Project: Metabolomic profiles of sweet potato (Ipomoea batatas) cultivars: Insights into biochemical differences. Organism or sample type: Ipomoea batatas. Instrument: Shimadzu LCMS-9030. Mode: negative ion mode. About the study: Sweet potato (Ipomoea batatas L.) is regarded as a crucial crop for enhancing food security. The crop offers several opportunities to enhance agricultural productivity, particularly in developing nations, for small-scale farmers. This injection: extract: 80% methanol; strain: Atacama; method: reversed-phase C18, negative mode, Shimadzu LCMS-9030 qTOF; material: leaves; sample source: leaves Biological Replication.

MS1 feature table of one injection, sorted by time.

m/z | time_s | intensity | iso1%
470.1986 | 516 | 2.4e3 | 49
650.4588 | 516 | 1.2e3 | -
412.1931 | 517 | 2.2e3 | -
399.3489 | 521 | 1.0e3 | -
629.3857 | 522 | 1.1e3 | -
767.5333 | 522 | 1.5e3 | 61
966.3938 | 524 | 1.7e3 | -
962.3968 | 524 | 1.7e3 | -
998.3733 | 525 | 1.1e3 | -
766.5270 | 525 | 1.1e3 | -
964.3951 | 525 | 2.4e3 | 27
515.3542 | 527 | 3.2e3 | 43
817.5161 | 529 | 3.3e3 | 55
693.4471 | 530 | 1.3e3 | -
692.4394 | 532 | 2.7e3 | -
341.3068 | 533 | 1.2e3 | -
813.5150 | 534 | 2.0e3 | -
811.5149 | 535 | 3.6e3 | -
623.3816 | 535 | 1.3e3 | -
605.2780 | 535 | 1.4e3 | 53
812.5192 | 536 | 2.1e3 | -
409.2106 | 536 | 1.3e3 | -
696.4709 | 539 | 1.5e3 | -
531.2432 | 543 | 1.2e3 | -
467.2945 | 543 | 1.9e3 | -
145.9272 | 545 | 1.3e3 | -
695.4674 | 546 | 3.0e3 | -
461.3279 | 548 | 1.2e3 | 39
765.5182 | 548 | 3.5e3 | 56
981.5830 | 551 | 1.3e3 | -
709.4738 | 554 | 3.5e3 | -
457.3337 | 554 | 1.5e3 | -
775.4551 | 555 | 2.1e3 | -
842.6388 | 555 | 1.2e3 | 69
710.4762 | 555 | 1.0e3 | -
776.4588 | 556 | 1.1e3 | -
619.4228 | 561 | 1.0e3 | -
609.3944 | 561 | 1.1e3 | -
387.2911 | 563 | 2.9e3 | 34
841.5051 | 565 | 1.7e3 | -
423.3106 | 565 | 1.6e3 | -
840.5042 | 565 | 3.6e3 | -
356.3258 | 565 | 3.0e3 | -
952.5882 | 565 | 1.4e3 | -
951.5843 | 567 | 2.5e3 | -
953.5841 | 567 | 1.3e3 | -
915.6065 | 567 | 1.2e3 | -
653.3745 | 567 | 1.7e3 | 51
963.6198 | 568 | 1.6e3 | 54
681.4517 | 568 | 2.8e3 | 49
844.5355 | 569 | 3.0e3 | 49
671.4671 | 571 | 2.6e3 | -
710.5232 | 572 | 1.4e3 | -
748.4994 | 572 | 1.4e3 | -
756.5285 | 572 | 4.0e3 | 52
842.4757 | 572 | 2.1e3 | 70
746.5006 | 573 | 3.0e3 | 50
835.5270 | 573 | 1.7e3 | -
672.4708 | 573 | 1.4e3 | -
413.3067 | 574 | 1.1e3 | -
597.3942 | 575 | 1.2e3 | -
979.5669 | 575 | 1.1e3 | 71
791.5332 | 576 | 1.2e3 | -
549.3839 | 577 | 1.0e3 | -
743.4880 | 578 | 9.9e2 | 56
901.5083 | 579 | 1.1e3 | -
619.4022 | 581 | 1.1e3 | -
145.9278 | 583 | 1.1e3 | -
479.3152 | 584 | 1.9e3 | 32
776.5545 | 586 | 1.4e3 | -
588.3129 | 586 | 1.5e3 | 44
766.5260 | 587 | 1.1e3 | -
636.3579 | 588 | 1.2e3 | -
145.9269 | 588 | 1.4e3 | -
855.5055 | 591 | 2.0e3 | -
856.5080 | 592 | 1.0e3 | -
112.9853 | 593 | 2.0e3 | -
698.5961 | 595 | 1.2e3 | -
784.5422 | 595 | 1.1e3 | -
745.5052 | 597 | 1.0e3 | -
613.4079 | 603 | 1.4e3 | -
919.5665 | 603 | 1.3e3 | -
612.4132 | 603 | 1.3e3 | -
621.4384 | 604 | 2.0e3 | -
787.5140 | 604 | 1.6e3 | -
675.3591 | 604 | 1.5e3 | 45
822.5888 | 605 | 3.4e3 | -
797.5437 | 605 | 2.9e3 | 53
369.3378 | 605 | 1.2e3 | -
611.4096 | 605 | 3.1e3 | -
832.6177 | 606 | 4.1e3 | 51
918.5640 | 606 | 2.2e3 | -
786.6123 | 607 | 2.1e3 | -
983.7897 | 609 | 1.3e3 | -
824.5886 | 609 | 1.7e3 | -
983.7131 | 609 | 1.1e3 | -
787.6149 | 609 | 9.9e2 | -
740.5187 | 609 | 1.1e3 | -
983.4452 | 610 | 1.1e3 | 68
823.5923 | 610 | 1.9e3 | -
